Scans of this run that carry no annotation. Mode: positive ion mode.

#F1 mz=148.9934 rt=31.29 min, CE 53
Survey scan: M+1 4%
[[68.0592, 34]  [91.9991, 38]  [92.0044, 100]  [142.0473, 42]]

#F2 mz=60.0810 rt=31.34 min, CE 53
[[60.0447, 10]  [60.0811, 100]]

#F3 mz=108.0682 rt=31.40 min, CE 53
[[63.0000, 100]  [74.9693, 46]]

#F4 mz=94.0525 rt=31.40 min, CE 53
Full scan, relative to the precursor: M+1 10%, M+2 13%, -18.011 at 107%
[[52.0187, 100]  [53.9536, 51]  [60.1035, 54]  [71.1631, 58]  [80.4860, 48]  [84.4662, 49]]

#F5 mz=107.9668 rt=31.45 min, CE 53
[[62.9998, 100]  [70.8907, 22]  [76.0171, 25]  [78.9434, 30]]

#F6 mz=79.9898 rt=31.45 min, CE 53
[[51.2097, 81]  [60.3797, 76]  [67.2517, 72]  [69.1908, 100]  [72.9148, 82]]

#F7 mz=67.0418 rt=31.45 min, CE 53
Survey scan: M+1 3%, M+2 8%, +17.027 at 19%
[[56.0924, 83]  [56.4564, 71]  [67.0418, 100]]

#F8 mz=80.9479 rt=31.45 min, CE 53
[[53.9979, 48]  [54.0342, 100]  [62.9491, 1]  [67.0292, 1]]

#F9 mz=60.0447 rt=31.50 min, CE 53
[[50.5996, 93]  [50.6052, 90]  [50.9364, 87]  [51.2866, 91]  [51.5507, 91]  [52.4533, 90]  [52.9214, 90]  [53.4138, 92]  [53.6297, 92]  [54.6772, 84]  [55.1589, 97]  [55.7652, 91]  [56.2303, 98]  [56.6589, 86]  [57.5396, 100]]

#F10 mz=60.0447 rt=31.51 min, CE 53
[[57.5163, 100]]

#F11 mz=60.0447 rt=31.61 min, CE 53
[[60.0448, 8]  [60.0811, 100]]

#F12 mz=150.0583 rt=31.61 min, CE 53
[[56.0497, 100]  [61.0109, 55]  [92.0056, 42]]

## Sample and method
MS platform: Thermo Q Exactive Orbitrap
Sample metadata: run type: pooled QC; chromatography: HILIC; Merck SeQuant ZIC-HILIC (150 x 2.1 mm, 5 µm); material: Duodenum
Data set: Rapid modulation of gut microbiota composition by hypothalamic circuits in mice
